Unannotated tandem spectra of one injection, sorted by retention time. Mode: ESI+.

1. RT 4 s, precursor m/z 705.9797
Mass | 84.9591 | 582.0172 | 602.0208 | 622.0356 | 644.0078 | 645.0151 | 665.9806 | 685.9713 | 705.9833
Intensity | 5 | 5 | 29 | 8 | 100 | 10 | 5 | 9 | 40

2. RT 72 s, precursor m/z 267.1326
Mass | 100.0752 | 103.0555 | 110.0335 | 120.0806 | 121.0841 | 131.0504 | 135.0297 | 152.0567 | 153.0557 | 166.0861
Intensity | 15 | 12 | 7 | 100 | 9 | 5 | 16 | 76 | 7 | 30

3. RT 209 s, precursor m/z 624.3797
Mass | 126.0550 | 195.1131 | 203.1031 | 300.1557 | 301.1587 | 397.2083 | 398.2112 | 477.9909 | 540.0059 | 622.0286
Intensity | 7 | 9 | 17 | 42 | 7 | 69 | 15 | 4 | 11 | 100

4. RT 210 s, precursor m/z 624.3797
Mass | 126.0549 | 195.1128 | 203.1026 | 300.1556 | 301.1591 | 397.2081 | 398.2114 | 477.9896 | 540.0054 | 622.0288
Intensity | 7 | 9 | 16 | 36 | 6 | 52 | 12 | 5 | 13 | 100

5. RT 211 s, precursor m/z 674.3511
Mass | 185.0936 | 220.0935 | 233.1648 | 261.1609 | 300.1521 | 317.1447 | 397.1721 | 398.1748 | 414.1986 | 415.2018
Intensity | 3 | 7 | 6 | 4 | 4 | 14 | 15 | 3 | 100 | 21

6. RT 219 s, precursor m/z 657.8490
Mass | 86.0963 | 185.1657 | 187.0722 | 201.1236 | 215.1387 | 229.1174 | 243.1341 | 244.1362 | 342.2025 | 343.2090
Intensity | 10 | 8 | 16 | 10 | 20 | 12 | 100 | 12 | 43 | 9

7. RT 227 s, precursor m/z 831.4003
Mass | 212.1032 | 316.1317 | 333.1554 | 340.1633 | 427.1954 | 544.2528 | 545.2527 | 627.3085 | 631.2842 | 831.3986
Intensity | 24 | 14 | 23 | 46 | 14 | 100 | 32 | 18 | 30 | 49

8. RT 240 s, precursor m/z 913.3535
Mass | 257.1390 | 285.1347 | 388.1416 | 589.2154 | 702.3010 | 815.3803 | 833.3985 | 834.3984 | 835.4003 | 836.3929
Intensity | 7 | 15 | 3 | 3 | 4 | 4 | 100 | 47 | 16 | 4

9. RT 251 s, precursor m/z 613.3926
Mass | 86.0973 | 157.1329 | 183.1497 | 185.1265 | 211.1437 | 212.1504 | 282.1819 | 324.2303 | 395.2661 | 429.2729
Intensity | 14 | 11 | 75 | 13 | 100 | 14 | 27 | 42 | 17 | 45

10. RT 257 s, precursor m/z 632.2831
Mass | 70.0660 | 159.0917 | 160.0951 | 187.0874 | 188.0710 | 205.0977 | 302.1498 | 303.1526 | 313.1300 | 488.2273
Intensity | 6 | 43 | 5 | 5 | 8 | 9 | 100 | 16 | 5 | 5

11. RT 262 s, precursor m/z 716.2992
Mass | 520.2108 | 534.2504 | 550.2156 | 551.2191 | 552.2180 | 569.2291 | 712.2676 | 713.2710 | 714.2737 | 716.2952
Intensity | 15 | 10 | 30 | 43 | 19 | 8 | 33 | 100 | 60 | 40

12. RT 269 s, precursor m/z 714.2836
Mass | 534.2235 | 536.2457 | 552.2362 | 553.2349 | 554.2438 | 570.2424 | 571.2421 | 572.2406 | 656.1827 | 714.2838
Intensity | 2 | 1 | 11 | 3 | 2 | 19 | 6 | 2 | 3 | 100

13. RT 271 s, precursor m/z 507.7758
Mass | 126.0219 | 169.1324 | 209.1323 | 217.1363 | 227.1432 | 284.1408 | 333.2209 | 351.2324 | 384.2729 | 476.2492
Intensity | 39 | 48 | 100 | 23 | 26 | 44 | 56 | 40 | 43 | 34

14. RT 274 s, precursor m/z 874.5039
Mass | 187.1451 | 215.1384 | 270.1808 | 292.1296 | 353.2188 | 371.2284 | 466.3047 | 484.3134 | 583.3801 | 874.5017
Intensity | 34 | 45 | 33 | 30 | 33 | 100 | 41 | 78 | 34 | 64

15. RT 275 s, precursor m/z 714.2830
Mass | 411.2505 | 534.2212 | 536.2646 | 537.2656 | 552.2328 | 553.2319 | 573.3018 | 698.3159 | 699.3190 | 714.2830
Intensity | 1 | 1 | 2 | 1 | 8 | 2 | 1 | 4 | 1 | 100

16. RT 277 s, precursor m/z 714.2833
Mass | 120.0793 | 411.2503 | 536.2640 | 552.2306 | 553.2355 | 554.2521 | 571.2513 | 698.3136 | 699.3172 | 714.2826
Intensity | 1 | 2 | 4 | 13 | 3 | 2 | 1 | 5 | 2 | 100

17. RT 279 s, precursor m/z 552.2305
Mass | 148.0045 | 482.2322 | 500.2425 | 518.2383 | 519.2448 | 534.2178 | 535.2237 | 536.2398 | 537.2487 | 552.2308
Intensity | 7 | 2 | 3 | 6 | 2 | 14 | 5 | 7 | 3 | 100

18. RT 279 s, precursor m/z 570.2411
Mass | 185.1653 | 213.1604 | 227.1764 | 326.2434 | 552.2296 | 553.2133 | 554.2353 | 567.3505 | 568.2338 | 570.2398
Intensity | 6 | 8 | 13 | 6 | 32 | 9 | 9 | 9 | 17 | 100

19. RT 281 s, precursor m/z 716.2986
Mass | 534.1984 | 536.2308 | 552.2317 | 554.2426 | 555.2413 | 556.2517 | 570.2495 | 696.2625 | 714.2849 | 716.2949
Intensity | 9 | 12 | 8 | 28 | 8 | 9 | 11 | 7 | 70 | 100

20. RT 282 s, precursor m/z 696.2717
Mass | 148.0049 | 516.2106 | 517.2137 | 518.2543 | 534.2203 | 535.2232 | 536.2220 | 576.2305 | 680.3069 | 696.2720
Intensity | 1 | 2 | 1 | 4 | 21 | 6 | 2 | 1 | 1 | 100

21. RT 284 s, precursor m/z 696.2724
Mass | 148.0048 | 500.2401 | 516.2127 | 518.2552 | 519.2576 | 534.2208 | 535.2211 | 536.2201 | 576.2322 | 696.2732
Intensity | 2 | 1 | 2 | 4 | 2 | 27 | 8 | 3 | 2 | 100

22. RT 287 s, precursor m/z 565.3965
Mass | 148.0033 | 158.0990 | 175.1170 | 182.9941 | 201.1624 | 329.9592 | 333.9922 | 335.9892 | 547.3914 | 565.3947
Intensity | 15 | 7 | 6 | 8 | 7 | 6 | 46 | 15 | 8 | 100

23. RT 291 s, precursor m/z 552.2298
Mass | 411.2520 | 534.2213 | 535.2206 | 536.2280 | 552.2310
Intensity | 1 | 3 | 1 | 1 | 100

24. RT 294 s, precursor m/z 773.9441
Mass | 319.2422 | 337.2533 | 338.2570 | 462.2680 | 463.2708 | 464.2693 | 480.2779 | 481.2809 | 498.2883 | 499.2904
Intensity | 6 | 25 | 7 | 100 | 31 | 9 | 26 | 8 | 12 | 4

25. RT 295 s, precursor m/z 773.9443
Mass | 319.2427 | 337.2530 | 338.2564 | 462.2673 | 463.2705 | 464.2693 | 480.2774 | 481.2806 | 498.2879 | 499.2912
Intensity | 6 | 26 | 7 | 100 | 31 | 9 | 25 | 8 | 12 | 4

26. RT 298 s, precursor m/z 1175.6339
Mass | 462.2675 | 463.2707 | 464.2679 | 480.2765 | 481.2819 | 498.2886 | 499.2927 | 500.2927 | 516.3004 | 660.3377
Intensity | 100 | 28 | 8 | 47 | 14 | 60 | 19 | 5 | 5 | 6

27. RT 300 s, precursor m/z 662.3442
Mass | 126.0221 | 208.0648 | 319.2418 | 337.2533 | 338.2571 | 462.2670 | 463.2698 | 464.2697 | 480.2788 | 481.2842
Intensity | 11 | 7 | 5 | 20 | 4 | 100 | 26 | 6 | 19 | 5

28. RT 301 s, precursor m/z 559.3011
Mass | 144.0999 | 148.0037 | 290.2095 | 375.2156 | 398.1994 | 500.2304 | 506.2290 | 556.2495 | 557.2498 | 559.2986
Intensity | 15 | 100 | 26 | 21 | 15 | 23 | 14 | 46 | 22 | 53

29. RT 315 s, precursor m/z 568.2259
Mass | 414.3039 | 426.2691 | 452.2472 | 453.2511 | 470.2593 | 471.2618 | 488.2690 | 489.2729 | 506.2812 | 568.2259
Intensity | 8 | 7 | 51 | 14 | 100 | 31 | 87 | 27 | 19 | 35

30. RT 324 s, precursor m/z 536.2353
Mass | 301.1474 | 379.0046 | 484.2519 | 506.2740 | 518.2264 | 519.2211 | 533.3434 | 534.3564 | 536.2361
Intensity | 2 | 2 | 3 | 2 | 7 | 2 | 2 | 2 | 100

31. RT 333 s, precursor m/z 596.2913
Mass | 397.3109 | 542.2657 | 560.2763 | 576.2664 | 577.2725 | 578.2835 | 579.2880 | 593.2516 | 594.2782 | 596.2936
Intensity | 2 | 1 | 1 | 2 | 1 | 9 | 3 | 1 | 13 | 100

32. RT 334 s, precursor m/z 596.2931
Mass | 313.1564 | 381.3154 | 397.3100 | 545.2631 | 560.2762 | 562.3578 | 578.2855 | 579.2815 | 594.2776 | 596.2934
Intensity | 2 | 1 | 2 | 1 | 2 | 1 | 10 | 4 | 7 | 100

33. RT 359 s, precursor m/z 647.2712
Mass | 190.0876 | 255.1113 | 286.1296 | 299.1394 | 300.1439 | 301.1200 | 327.1356 | 441.1670 | 443.1816 | 647.2724
Intensity | 6 | 6 | 6 | 100 | 28 | 13 | 10 | 15 | 15 | 49

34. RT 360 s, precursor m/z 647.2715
Mass | 205.0977 | 255.1127 | 286.1313 | 299.1393 | 300.1428 | 301.1205 | 327.1357 | 441.1670 | 443.1810 | 647.2701
Intensity | 8 | 10 | 7 | 100 | 18 | 7 | 8 | 12 | 15 | 40

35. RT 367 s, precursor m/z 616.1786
Mass | 299.1417 | 313.1535 | 393.9699 | 455.9845 | 475.9898 | 540.0069 | 557.1608 | 558.0123 | 558.1705 | 616.1769
Intensity | 17 | 15 | 15 | 13 | 18 | 40 | 28 | 18 | 16 | 100

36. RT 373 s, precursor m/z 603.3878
Mass | 151.0752 | 165.0909 | 166.0932 | 175.0755 | 205.1229 | 217.0867 | 219.1364 | 427.3539 | 428.3594 | 601.3740
Intensity | 23 | 100 | 14 | 11 | 9 | 6 | 6 | 30 | 14 | 24

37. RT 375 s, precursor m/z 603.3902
Mass | 151.0749 | 165.0912 | 166.0944 | 175.0731 | 191.1066 | 194.1150 | 205.1205 | 299.1440 | 427.3601 | 428.3602
Intensity | 29 | 100 | 13 | 11 | 9 | 7 | 8 | 8 | 36 | 15

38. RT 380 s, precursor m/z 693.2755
Mass | 188.0722 | 233.0918 | 269.1268 | 297.1247 | 301.1600 | 329.1140 | 329.1505 | 330.1172 | 330.1498 | 415.2805
Intensity | 12 | 11 | 9 | 14 | 10 | 47 | 100 | 15 | 19 | 8

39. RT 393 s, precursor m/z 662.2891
Mass | 172.0737 | 190.0862 | 239.1179 | 313.1539 | 314.1567 | 341.1471 | 349.1406 | 455.1783 | 456.1848 | 487.3739
Intensity | 4 | 5 | 4 | 100 | 21 | 7 | 4 | 13 | 4 | 9

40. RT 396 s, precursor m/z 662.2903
Mass | 205.0961 | 255.1121 | 300.1472 | 313.1549 | 314.1587 | 315.1350 | 341.1494 | 455.1819 | 457.1969 | 662.2895
Intensity | 5 | 11 | 5 | 100 | 18 | 10 | 10 | 14 | 13 | 15

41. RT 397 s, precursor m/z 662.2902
Mass | 205.0979 | 255.1141 | 300.1452 | 313.1550 | 314.1583 | 315.1353 | 341.1510 | 455.1840 | 457.1943 | 662.2896
Intensity | 7 | 13 | 8 | 100 | 22 | 11 | 10 | 13 | 12 | 17

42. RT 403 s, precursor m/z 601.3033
Mass | 180.1061 | 239.1231 | 301.1535 | 311.1412 | 313.1547 | 314.1621 | 478.2319 | 479.2394
Intensity | 11 | 6 | 6 | 7 | 100 | 17 | 11 | 7

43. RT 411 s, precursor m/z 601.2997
Mass | 180.0982 | 181.1022 | 311.1396 | 313.1562 | 314.1571 | 315.1651 | 478.2332 | 479.2408
Intensity | 21 | 5 | 6 | 100 | 18 | 5 | 22 | 7

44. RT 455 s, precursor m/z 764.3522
Mass | 80.9485 | 545.2415 | 644.3001 | 764.3508
Intensity | 4 | 4 | 7 | 100

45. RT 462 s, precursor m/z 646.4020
Mass | 121.0156 | 137.0117 | 199.0219 | 469.3655 | 470.3701 | 471.3740 | 585.3782 | 586.3811 | 627.3904 | 646.3978
Intensity | 2 | 2 | 8 | 100 | 35 | 8 | 5 | 6 | 3 | 10

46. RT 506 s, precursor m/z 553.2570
Mass | 298.3479 | 550.6298 | 551.6296 | 553.2568
Intensity | 5 | 100 | 44 | 40

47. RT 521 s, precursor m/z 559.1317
Mass | 223.0662 | 224.0674 | 225.0464 | 227.0402 | 299.0647 | 301.0641 | 301.2150 | 355.0758 | 357.0681 | 559.1302
Intensity | 6 | 3 | 3 | 3 | 4 | 3 | 5 | 3 | 7 | 100

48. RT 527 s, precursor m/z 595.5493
Mass | 75.0273 | 117.0357 | 135.1163 | 313.2906 | 325.2589 | 343.2691 | 577.5381 | 578.5394 | 579.5363 | 595.5478
Intensity | 4 | 4 | 4 | 4 | 6 | 5 | 32 | 13 | 6 | 100

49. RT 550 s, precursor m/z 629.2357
Mass | 123.0392 | 179.0714 | 195.0999 | 237.1114 | 330.9921 | 331.1021 | 332.1074 | 343.1010 | 344.1087 | 626.3878
Intensity | 6 | 5 | 5 | 7 | 4 | 100 | 15 | 43 | 9 | 4

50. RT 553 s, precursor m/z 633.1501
Mass | 223.0646 | 225.0586 | 268.0004 | 286.0060 | 287.0079 | 355.0681 | 356.0694 | 357.0680 | 358.0661 | 633.1515
Intensity | 3 | 2 | 2 | 2 | 4 | 4 | 5 | 7 | 2 | 100

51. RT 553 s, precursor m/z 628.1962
Mass | 223.0645 | 225.0434 | 267.0001 | 281.0517 | 285.0076 | 299.0631 | 355.0701 | 356.0721 | 357.0702 | 359.0297
Intensity | 54 | 36 | 23 | 29 | 41 | 53 | 100 | 43 | 22 | 24

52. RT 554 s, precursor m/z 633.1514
Mass | 223.0650 | 225.0555 | 268.9993 | 287.0057 | 299.0584 | 355.0741 | 356.0659 | 357.0711 | 358.0717 | 633.1498
Intensity | 6 | 3 | 3 | 3 | 3 | 3 | 4 | 13 | 4 | 100

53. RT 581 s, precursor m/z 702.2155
Mass | 223.0626 | 281.0506 | 285.0072 | 299.0607 | 341.0158 | 355.0691 | 356.0717 | 359.0292 | 371.1007 | 429.0887
Intensity | 38 | 21 | 26 | 41 | 24 | 100 | 36 | 35 | 27 | 27

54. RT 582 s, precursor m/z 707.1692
Mass | 73.0478 | 223.0646 | 285.0114 | 301.0567 | 355.0692 | 356.0701 | 357.0680 | 361.0252 | 373.1007 | 707.1696
Intensity | 2 | 4 | 2 | 2 | 5 | 3 | 4 | 2 | 2 | 100

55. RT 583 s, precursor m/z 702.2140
Mass | 223.0645 | 225.0421 | 281.0522 | 285.0097 | 299.0624 | 355.0696 | 356.0712 | 359.0251 | 371.0983 | 429.0906
Intensity | 63 | 23 | 37 | 29 | 40 | 100 | 43 | 31 | 21 | 29

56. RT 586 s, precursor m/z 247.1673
Mass | 107.0591 | 124.0871 | 125.0877 | 148.0859 | 149.0936
Intensity | 11 | 100 | 6 | 29 | 5

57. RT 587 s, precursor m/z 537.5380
Mass | 137.0974 | 184.8890 | 223.0932 | 281.2914 | 282.2791 | 283.2794 | 299.3061 | 300.3071 | 381.8051 | 426.7964
Intensity | 7 | 7 | 6 | 21 | 100 | 22 | 14 | 12 | 7 | 6

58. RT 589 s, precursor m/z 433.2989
Mass | 164.9859 | 179.0014 | 180.9788 | 194.9961 | 197.0111 | 198.9920 | 210.9921 | 213.0074 | 214.9864 | 229.0013
Intensity | 44 | 100 | 42 | 66 | 68 | 34 | 26 | 42 | 24 | 50

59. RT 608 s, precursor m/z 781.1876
Mass | 223.0638 | 285.0087 | 299.0634 | 355.0710 | 356.0711 | 357.0674 | 360.0285 | 371.0964 | 373.1022 | 781.1874
Intensity | 6 | 4 | 5 | 10 | 7 | 8 | 4 | 5 | 4 | 100

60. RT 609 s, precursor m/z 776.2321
Mass | 223.0642 | 281.0512 | 299.0621 | 341.0190 | 355.0697 | 356.0703 | 357.0662 | 359.0287 | 371.1019 | 429.0891
Intensity | 32 | 23 | 30 | 14 | 100 | 41 | 25 | 27 | 37 | 22

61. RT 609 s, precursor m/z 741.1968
Mass | 149.0441 | 225.0437 | 239.0937 | 281.0500 | 299.0611 | 300.0617 | 341.0166 | 355.0701 | 359.0281 | 415.0371
Intensity | 37 | 28 | 25 | 50 | 100 | 23 | 31 | 29 | 37 | 30

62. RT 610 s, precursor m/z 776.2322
Mass | 223.0638 | 281.0507 | 285.0092 | 299.0626 | 341.0183 | 355.0693 | 356.0726 | 357.0689 | 359.0305 | 371.1013
Intensity | 35 | 26 | 27 | 49 | 24 | 100 | 40 | 27 | 30 | 34

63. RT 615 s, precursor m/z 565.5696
Mass | 123.0409 | 281.2935 | 282.2812 | 283.2856 | 299.3058 | 309.3282 | 310.3093 | 311.3137 | 327.3386 | 563.3877
Intensity | 7 | 15 | 100 | 15 | 18 | 12 | 88 | 14 | 19 | 7

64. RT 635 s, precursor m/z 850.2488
Mass | 223.0654 | 281.0500 | 285.0107 | 299.0613 | 355.0695 | 356.0695 | 357.0684 | 359.0282 | 371.1021 | 429.0893
Intensity | 19 | 17 | 16 | 24 | 100 | 32 | 14 | 24 | 30 | 19

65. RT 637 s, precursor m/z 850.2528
Mass | 223.0638 | 281.0508 | 285.0093 | 299.0620 | 355.0701 | 356.0711 | 357.0659 | 359.0299 | 371.1011 | 429.0878
Intensity | 23 | 18 | 19 | 28 | 100 | 40 | 22 | 28 | 31 | 24

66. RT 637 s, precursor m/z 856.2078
Mass | 223.0637 | 285.0106 | 300.0620 | 301.0608 | 355.0662 | 356.0700 | 357.0701 | 358.0652 | 373.0939 | 856.2072
Intensity | 13 | 14 | 14 | 15 | 27 | 26 | 35 | 15 | 14 | 100

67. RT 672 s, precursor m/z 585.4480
Mass | 123.0399 | 137.0591 | 181.0824 | 193.0821 | 209.0748 | 211.0881 | 582.3639 | 583.2585 | 583.3030 | 585.4471
Intensity | 5 | 7 | 8 | 6 | 13 | 5 | 13 | 7 | 6 | 100

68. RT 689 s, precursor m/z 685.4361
Mass | 685.4356
Intensity | 100

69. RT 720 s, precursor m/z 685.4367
Mass | 158.9666 | 181.0834 | 183.0634 | 209.0795 | 245.0738 | 295.1482 | 311.1219 | 425.2121 | 683.4578 | 685.4352
Intensity | 8 | 9 | 5 | 7 | 5 | 8 | 6 | 5 | 9 | 100

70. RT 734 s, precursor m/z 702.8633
Mass | 90.9771 | 158.9637 | 226.9509 | 280.8953 | 282.8918 | 294.9405 | 362.9203 | 430.9164
Intensity | 14 | 15 | 100 | 6 | 4 | 7 | 11 | 6

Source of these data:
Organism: Acinonyx jubatus
MS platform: maXis
Preparation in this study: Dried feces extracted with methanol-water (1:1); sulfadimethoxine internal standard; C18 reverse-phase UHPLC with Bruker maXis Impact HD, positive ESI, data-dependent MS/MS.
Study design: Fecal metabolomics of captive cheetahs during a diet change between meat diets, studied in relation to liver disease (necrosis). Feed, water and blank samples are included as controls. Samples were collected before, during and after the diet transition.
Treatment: diet change to new meat diet
Health: healthy
Material: feces
Time: Pre-transition
Method: C18 positive ESI maXis
Dataset: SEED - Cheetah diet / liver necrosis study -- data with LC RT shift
